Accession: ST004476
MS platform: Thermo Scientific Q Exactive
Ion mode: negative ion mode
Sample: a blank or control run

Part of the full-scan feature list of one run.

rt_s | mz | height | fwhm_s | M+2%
162 | 476.191 | 1.7e6 | 7 | -
162 | 462.352 | 7.7e5 | 6 | -
162 | 126.017 | 5.4e5 | 6 | -
162 | 343.248 | 5.2e5 | 5 | -
162 | 434.276 | 3.5e5 | 4 | -
162 | 82.954 | 2.6e5 | 3 | -
162 | 456.201 | 2.3e5 | 2 | -
162 | 433.316 | 5.9e6 | 6 | -
162 | 403.269 | 3.4e6 | 6 | -
162 | 373.296 | 1.3e6 | 6 | -
162 | 436.292 | 1.0e6 | 5 | -
162 | 464.322 | 6.5e5 | 5 | -
162 | 888.425 | 3.4e5 | 3 | -
162 | 585.510 | 2.3e5 | 2 | -
162 | 430.195 | 2.0e5 | 6 | -
162 | 406.243 | 2.4e5 | 5 | -
163 | 280.127 | 7.3e5 | 7 | -
163 | 409.271 | 6.8e5 | 5 | -
163 | 457.226 | 2.5e5 | 6 | -
163 | 445.200 | 6.7e5 | 4 | -
163 | 315.254 | 3.4e5 | 10 | -
163 | 374.299 | 3.2e5 | 4 | -
163 | 435.324 | 3.1e5 | 3 | -
163 | 613.541 | 2.3e5 | 3 | -
163 | 201.113 | 2.0e5 | 2 | -
163 | 146.966 | 1.5e6 | 13 | -
163 | 179.038 | 9.3e5 | 31 | -
163 | 154.994 | 3.1e5 | 12 | -
163 | 359.207 | 2.4e5 | 2 | -
163 | 363.264 | 2.0e5 | 1 | -
163 | 134.047 | 1.3e6 | 6 | -
163 | 129.092 | 7.9e5 | 9 | -
163 | 100.986 | 4.2e5 | 60 | -
163 | 451.305 | 2.6e5 | 6 | -
163 | 251.201 | 2.2e5 | 2 | -
163 | 162.077 | 2.1e5 | 3 | -
163 | 215.092 | 2.0e5 | 14 | -
164 | 106.041 | 6.8e6 | 1 | -
164 | 83.025 | 2.8e6 | 1 | -
164 | 89.024 | 1.8e6 | 5 | -
164 | 73.029 | 1.1e6 | 13 | -
164 | 109.041 | 7.4e5 | 2 | -
164 | 91.030 | 6.6e5 | 2 | -
164 | 86.025 | 4.7e5 | 7 | -
164 | 107.036 | 4.6e5 | 3 | -
164 | 95.025 | 4.4e5 | 3 | -
164 | 118.041 | 4.2e5 | 2 | -
164 | 92.025 | 4.0e5 | 3 | -
164 | 120.057 | 3.9e5 | 3 | -
164 | 82.041 | 3.5e5 | 2 | -
164 | 82.030 | 3.2e5 | 2 | -
164 | 131.071 | 2.7e5 | 7 | -
164 | 215.165 | 2.6e5 | 6 | -
164 | 107.025 | 2.3e5 | 3 | -
164 | 125.036 | 2.2e5 | 2 | -
164 | 150.067 | 1.9e5 | 3 | -
164 | 129.056 | 3.7e5 | 102 | -
164 | 119.976 | 1.9e5 | 14 | -
164 | 169.087 | 1.8e5 | 3 | -
164 | 181.091 | 1.8e5 | 3 | -
164 | 448.174 | 2.8e5 | 4 | -
164 | 283.113 | 2.2e5 | 8 | -
164 | 330.032 | 1.7e5 | 13 | -
165 | 119.017 | 2.4e6 | 13 | -
165 | 373.046 | 4.8e5 | 7 | -
165 | 495.337 | 3.6e5 | 5 | -
165 | 489.342 | 2.0e5 | 4 | -
165 | 199.134 | 1.9e5 | 2 | -
165 | 479.338 | 1.8e5 | 4 | -
165 | 431.337 | 1.6e6 | 5 | -
165 | 467.315 | 4.2e5 | 5 | -
165 | 130.944 | 3.6e5 | 11 | -
165 | 233.154 | 2.5e5 | 10 | -
165 | 165.041 | 4.5e6 | 5 | -
165 | 225.062 | 3.5e6 | 5 | -
165 | 98.949 | 5.4e5 | 11 | -
165 | 405.286 | 4.9e5 | 5 | -
165 | 149.009 | 3.9e5 | 3 | -
165 | 487.197 | 3.6e5 | 5 | -
165 | 135.045 | 3.5e5 | 4 | -
165 | 156.990 | 2.8e5 | 3 | -
165 | 192.066 | 2.1e5 | 3 | -
165 | 462.315 | 2.0e5 | 5 | -
165 | 155.071 | 2.0e5 | 5 | -
165 | 100.946 | 1.9e5 | 10 | -
166 | 73.029 | 1.2e6 | 2 | -
166 | 166.040 | 5.7e5 | 4 | -
166 | 98.025 | 4.0e5 | 8 | -
166 | 167.037 | 4.0e5 | 5 | -
166 | 226.061 | 3.5e5 | 4 | -
166 | 464.285 | 2.3e5 | 3 | -
166 | 183.102 | 1.8e5 | 2 | -
166 | 145.077 | 1.7e5 | 2 | -
166 | 491.358 | 3.7e6 | 5 | 5
166 | 494.333 | 1.2e6 | 5 | -
166 | 432.342 | 4.5e5 | 5 | -
166 | 461.311 | 5.1e5 | 5 | -
166 | 95.025 | 4.5e5 | 6 | -
166 | 227.059 | 3.1e5 | 4 | -
166 | 166.044 | 2.2e5 | 4 | -
167 | 405.312 | 2.5e5 | 3 | -
167 | 463.327 | 9.0e6 | 5 | 5
167 | 466.301 | 1.9e6 | 5 | -
167 | 89.024 | 1.8e6 | 3 | -
167 | 439.282 | 9.6e5 | 5 | 38
167 | 505.208 | 2.4e5 | 5 | -
167 | 241.039 | 3.9e5 | 4 | -
167 | 470.242 | 2.2e5 | 10 | -
167 | 656.554 | 1.9e5 | 8 | -
167 | 144.045 | 3.1e5 | 7 | -
167 | 185.118 | 2.1e5 | 7 | -
167 | 96.009 | 2.0e5 | 9 | -
167 | 186.103 | 1.8e5 | 10 | -
168 | 106.041 | 3.3e6 | 2 | -
168 | 100.004 | 6.4e5 | 7 | -
168 | 87.009 | 4.8e5 | 6 | -
168 | 467.303 | 4.3e5 | 5 | -
168 | 84.009 | 3.3e5 | 6 | -
168 | 91.030 | 3.3e5 | 3 | -
168 | 92.025 | 3.1e5 | 3 | -
168 | 82.041 | 3.0e5 | 2 | -
168 | 417.586 | 2.9e5 | 2 | -
168 | 132.057 | 2.6e5 | 4 | -
168 | 134.036 | 2.2e5 | 2 | -
168 | 123.056 | 1.8e5 | 3 | -
168 | 148.061 | 1.9e5 | 50 | -
168 | 151.040 | 2.5e5 | 11 | -
169 | 627.520 | 5.5e5 | 10 | -
169 | 135.045 | 3.4e5 | 5 | -
169 | 121.031 | 1.8e5 | 3 | -
169 | 187.134 | 5.9e5 | 6 | -
169 | 389.036 | 4.7e5 | 2 | -
169 | 171.102 | 4.6e5 | 10 | -
169 | 115.007 | 2.8e5 | 87 | -
169 | 417.039 | 2.3e5 | 2 | -
169 | 187.097 | 1.8e5 | 7 | -
169 | 143.071 | 2.5e5 | 46 | -
170 | 628.523 | 2.4e5 | 8 | -
170 | 87.009 | 5.1e5 | 2 | -
170 | 299.026 | 4.1e5 | 5 | -
171 | 655.551 | 4.3e5 | 10 | -
171 | 161.108 | 9.1e5 | 15 | -
171 | 489.213 | 4.5e5 | 9 | -
171 | 194.057 | 2.6e5 | 5 | -
171 | 343.072 | 1.9e5 | 5 | -
171 | 179.038 | 8.5e5 | 2 | -
171 | 170.997 | 5.3e5 | 4 | -
171 | 98.949 | 5.1e5 | 5 | -
171 | 389.529 | 3.0e5 | 2 | -
171 | 159.066 | 2.9e5 | 4 | -
172 | 166.062 | 3.4e5 | 12 | -
172 | 194.906 | 2.4e5 | 27 | -
172 | 157.087 | 2.2e5 | 15 | -
172 | 242.176 | 1.7e6 | 4 | -
173 | 98.025 | 6.7e5 | 7 | -
173 | 106.041 | 8.2e5 | 1 | -
173 | 92.928 | 2.3e5 | 3 | -
173 | 94.925 | 2.2e5 | 3 | -
173 | 85.029 | 4.2e5 | 15 | -
173 | 224.067 | 4.1e5 | 3 | -
173 | 136.892 | 3.2e5 | 7 | -
173 | 134.895 | 9.8e5 | 6 | -
173 | 98.967 | 2.9e5 | 31 | -
174 | 75.008 | 1.0e6 | 45 | -
174 | 208.934 | 3.0e5 | 19 | -
174 | 71.013 | 2.4e5 | 9 | -
174 | 435.202 | 1.9e5 | 4 | -
174 | 73.029 | 1.6e6 | 70 | -
174 | 162.839 | 2.4e5 | 1 | -
175 | 71.013 | 2.2e5 | 361 | -
176 | 99.006 | 9.9e5 | 42 | -
176 | 105.989 | 3.5e5 | 34 | -
176 | 235.953 | 1.9e5 | 31 | -
177 | 95.025 | 4.3e5 | 45 | -
177 | 142.020 | 3.1e5 | 41 | -
179 | 154.947 | 2.0e5 | 29 | -
179 | 141.017 | 6.9e6 | 41 | -
179 | 172.958 | 6.7e5 | 42 | -
179 | 120.038 | 1.9e5 | 60 | -
180 | 196.994 | 2.0e5 | 48 | -
180 | 179.038 | 9.1e5 | 77 | -
180 | 113.022 | 3.5e5 | 36 | -
181 | 156.991 | 4.1e5 | 46 | -
181 | 204.970 | 2.7e5 | 19 | -
182 | 162.960 | 4.2e5 | 42 | -
182 | 85.029 | 2.1e5 | 7 | -
182 | 134.047 | 1.8e6 | 47 | -
184 | 181.009 | 4.1e5 | 40 | -
184 | 228.932 | 3.2e5 | 40 | -
185 | 119.035 | 3.8e6 | 133 | -
185 | 142.996 | 2.5e5 | 41 | -
187 | 85.999 | 1.7e6 | 137 | -
189 | 85.029 | 2.2e5 | 3 | -
191 | 119.017 | 2.6e6 | 80 | -
194 | 85.029 | 2.1e5 | 4 | -
195 | 108.996 | 7.1e5 | 36 | -
196 | 85.029 | 2.1e5 | 2 | -
197 | 169.017 | 2.8e5 | 38 | -
198 | 180.926 | 2.6e5 | 42 | -
199 | 85.029 | 2.1e5 | 3 | -
209 | 188.939 | 3.4e5 | 42 | -
219 | 91.030 | 1.9e5 | 29 | -
229 | 105.960 | 1.8e5 | 186 | -
232 | 175.124 | 1.8e5 | 37 | -
235 | 92.025 | 1.9e5 | 41 | -
236 | 81.046 | 4.5e5 | 229 | -
236 | 105.046 | 3.6e5 | 227 | -
237 | 145.077 | 2.0e5 | 37 | -
237 | 161.108 | 1.3e6 | 38 | -
238 | 146.966 | 1.7e6 | 28 | -
239 | 96.977 | 2.5e5 | 15 | -
239 | 176.983 | 2.1e5 | 12 | -
240 | 313.078 | 2.9e5 | 13 | -
240 | 94.981 | 7.8e6 | 17 | -
240 | 76.970 | 5.3e5 | 15 | -
240 | 95.980 | 4.1e5 | 16 | -
240 | 223.028 | 2.5e5 | 15 | -
241 | 239.060 | 6.5e5 | 16 | -
241 | 165.041 | 5.5e5 | 13 | -
241 | 283.264 | 7.2e6 | 13 | 2
242 | 89.024 | 3.0e6 | 19 | -
242 | 118.005 | 8.1e5 | 249 | -
242 | 155.002 | 6.7e6 | 17 | -
242 | 191.057 | 2.5e5 | 17 | -
242 | 166.994 | 2.3e5 | 20 | -
243 | 281.248 | 1.1e6 | 13 | -
243 | 156.001 | 3.9e5 | 16 | -
243 | 279.233 | 2.7e5 | 9 | -
243 | 156.998 | 2.5e5 | 16 | -
243 | 379.252 | 2.3e5 | 8 | -
243 | 120.067 | 2.7e5 | 13 | -
243 | 269.248 | 4.6e5 | 9 | -
243 | 146.025 | 2.7e5 | 223 | -
243 | 156.005 | 1.9e5 | 18 | -
243 | 88.004 | 1.8e5 | 23 | -
244 | 255.233 | 2.0e7 | 7 | 1
244 | 351.221 | 5.4e5 | 6 | -
244 | 226.029 | 3.6e5 | 14 | -
244 | 325.184 | 3.5e5 | 15 | -
244 | 230.024 | 3.2e5 | 15 | -
244 | 276.029 | 3.1e5 | 15 | -
244 | 78.919 | 3.0e5 | 15 | -
244 | 282.252 | 2.3e5 | 11 | -
244 | 227.015 | 1.9e5 | 18 | -
244 | 116.929 | 1.4e6 | 18 | -
244 | 83.025 | 1.2e6 | 20 | -
244 | 166.062 | 7.8e5 | 17 | -
244 | 194.057 | 3.6e5 | 27 | -
244 | 80.917 | 3.4e5 | 16 | -
244 | 315.254 | 2.4e5 | 7 | 65
244 | 99.020 | 1.9e5 | 16 | -
244 | 106.041 | 2.2e6 | 4 | -
244 | 107.036 | 2.1e5 | 4 | -
245 | 241.217 | 7.3e5 | 8 | -
245 | 112.999 | 2.4e5 | 11 | -
245 | 253.217 | 4.3e5 | 9 | -
245 | 311.169 | 4.0e5 | 15 | -
245 | 151.043 | 2.3e5 | 13 | -
246 | 293.176 | 1.7e6 | 8 | 2
246 | 170.997 | 1.3e6 | 14 | -
246 | 265.148 | 1.9e5 | 15 | -
246 | 135.971 | 1.4e6 | 45 | -
246 | 119.976 | 3.7e5 | 18 | -
246 | 192.041 | 1.8e5 | 15 | -
246 | 141.020 | 1.8e5 | 49 | -
247 | 227.202 | 1.4e6 | 9 | -
247 | 213.186 | 5.1e5 | 10 | -
247 | 297.243 | 3.9e5 | 9 | -
247 | 166.015 | 2.0e5 | 212 | -
248 | 199.170 | 2.5e6 | 9 | -
248 | 329.152 | 3.5e5 | 6 | 32
248 | 347.038 | 1.9e5 | 8 | -
248 | 117.929 | 1.8e5 | 18 | -
248 | 185.155 | 3.7e5 | 10 | -
249 | 365.246 | 3.5e5 | 7 | -
249 | 393.278 | 2.6e5 | 7 | 30
249 | 156.043 | 5.5e5 | 6 | -
250 | 269.212 | 3.4e5 | 8 | -
250 | 158.040 | 2.0e5 | 6 | -
251 | 171.139 | 1.0e6 | 10 | -
251 | 70.946 | 4.5e5 | 5 | -
251 | 72.943 | 4.0e5 | 5 | -
251 | 163.076 | 2.6e5 | 7 | -
251 | 158.127 | 1.9e5 | 8 | -
251 | 130.957 | 9.4e5 | 6 | -
251 | 87.009 | 9.3e5 | 13 | -
251 | 173.004 | 4.8e5 | 6 | -
251 | 132.954 | 3.6e5 | 6 | -
251 | 149.061 | 3.6e5 | 6 | -
251 | 152.002 | 2.6e5 | 4 | -
251 | 111.020 | 2.1e5 | 7 | -
252 | 121.030 | 4.3e6 | 31 | -
252 | 143.108 | 1.4e6 | 7 | -
252 | 241.030 | 6.5e5 | 2 | -
252 | 248.034 | 4.7e5 | 3 | -
252 | 411.158 | 3.9e5 | 2 | 32
252 | 217.042 | 3.4e5 | 3 | -
252 | 243.046 | 2.8e5 | 2 | -
252 | 236.026 | 2.5e5 | 3 | -
252 | 243.027 | 2.4e5 | 2 | -
252 | 197.057 | 2.2e5 | 3 | -
252 | 116.973 | 2.2e5 | 8 | -
252 | 159.066 | 2.0e5 | 4 | -
252 | 165.056 | 2.0e5 | 4 | -
252 | 175.001 | 1.9e5 | 6 | -
252 | 131.071 | 1.9e5 | 12 | -
252 | 271.228 | 1.8e5 | 4 | -
252 | 92.928 | 1.9e6 | 9 | -
252 | 96.970 | 1.8e6 | 8 | -
252 | 94.925 | 1.3e6 | 9 | -
252 | 129.092 | 7.7e5 | 6 | -
252 | 98.967 | 7.0e5 | 8 | -
252 | 200.050 | 4.9e5 | 4 | -
252 | 333.111 | 3.0e5 | 3 | 36
252 | 266.079 | 1.9e5 | 5 | -
252 | 171.103 | 4.7e5 | 5 | -
252 | 215.015 | 3.5e5 | 6 | -
252 | 235.181 | 2.1e5 | 4 | -
253 | 265.075 | 2.5e6 | 5 | -
253 | 115.077 | 1.5e6 | 7 | -
253 | 101.061 | 1.4e6 | 226 | -
253 | 267.090 | 1.1e6 | 5 | -
253 | 85.029 | 5.6e5 | 7 | -
253 | 435.202 | 4.0e5 | 4 | -
253 | 187.134 | 3.3e5 | 5 | -
253 | 154.994 | 1.9e5 | 9 | -
253 | 242.176 | 1.8e5 | 6 | -
254 | 134.895 | 1.9e6 | 7 | -
254 | 135.895 | 2.2e5 | 7 | -
254 | 136.892 | 6.1e5 | 7 | -
254 | 147.012 | 2.0e5 | 6 | -
255 | 297.134 | 4.7e5 | 6 | -
255 | 357.155 | 3.5e5 | 6 | -
255 | 208.934 | 2.4e5 | 11 | -
256 | 74.962 | 2.2e5 | 74 | -
257 | 193.108 | 2.0e5 | 6 | -
259 | 95.980 | 3.2e5 | 192 | -
260 | 76.970 | 4.0e5 | 188 | -
262 | 96.977 | 2.2e5 | 190 | -
283 | 91.030 | 2.1e5 | 50 | -
285 | 121.944 | 2.1e5 | 86 | -
295 | 119.947 | 6.1e5 | 87 | -
316 | 91.030 | 1.9e5 | 17 | -
350 | 91.030 | 1.9e5 | 70 | -
361 | 138.020 | 4.9e5 | 448 | -
374 | 80.965 | 2.4e5 | 176 | -
380 | 112.986 | 1.2e6 | 927 | -
389 | 115.007 | 2.4e5 | 228 | -
391 | 205.160 | 2.7e5 | 73 | -
392 | 144.045 | 4.4e5 | 55 | -
392 | 91.030 | 1.9e5 | 28 | -
394 | 293.176 | 3.2e5 | 52 | -
409 | 134.973 | 2.1e5 | 173 | -
409 | 86.025 | 3.5e5 | 198 | -
411 | 152.035 | 1.8e5 | 253 | -
413 | 151.061 | 2.4e5 | 29 | -
417 | 265.075 | 1.5e6 | 12 | 3
417 | 267.090 | 6.2e5 | 13 | 7
417 | 171.103 | 3.6e5 | 11 | -
417 | 242.176 | 2.1e5 | 5 | -
419 | 100.004 | 1.1e6 | 8 | -
419 | 224.068 | 2.6e5 | 7 | -
419 | 157.087 | 2.3e5 | 14 | -
420 | 98.025 | 1.1e6 | 11 | -
420 | 95.025 | 9.5e5 | 10 | -
420 | 87.045 | 8.6e5 | 253 | -
421 | 100.986 | 2.4e5 | 181 | -
421 | 249.025 | 1.8e5 | 7 | -
421 | 176.984 | 2.9e5 | 169 | -
421 | 341.182 | 2.4e5 | 9 | -
421 | 385.208 | 2.0e5 | 8 | -
422 | 172.958 | 3.9e5 | 207 | -
423 | 166.984 | 1.8e5 | 76 | -
423 | 188.939 | 3.0e5 | 200 | -
492 | 115.007 | 2.0e5 | 545 | -
508 | 146.966 | 5.4e6 | 478 | -
510 | 127.001 | 2.0e5 | 100 | -
514 | 143.021 | 1.9e5 | 193 | -
518 | 141.017 | 2.0e7 | 204 | -
518 | 234.976 | 1.8e5 | 54 | -
519 | 223.020 | 2.7e5 | 71 | -
526 | 128.035 | 2.2e5 | 15 | -
527 | 199.038 | 2.0e5 | 14 | -
537 | 116.929 | 1.0e6 | 15 | -
538 | 106.041 | 5.3e5 | 17 | -
538 | 95.980 | 1.7e5 | 54 | -
538 | 134.895 | 3.5e5 | 15 | -
565 | 273.917 | 1.7e5 | 364 | -
582 | 252.930 | 2.6e5 | 192 | -
610 | 105.989 | 4.2e6 | 466 | -
617 | 156.991 | 8.6e5 | 237 | -
617 | 234.976 | 2.6e5 | 53 | -
618 | 203.023 | 2.3e5 | 43 | -
619 | 201.025 | 1.6e6 | 48 | -
620 | 115.004 | 2.6e5 | 8 | -
622 | 217.003 | 1.4e6 | 45 | -
623 | 124.984 | 2.6e5 | 47 | -
623 | 123.989 | 7.0e5 | 264 | -
623 | 141.070 | 1.8e5 | 17 | -
625 | 174.992 | 3.2e5 | 43 | -
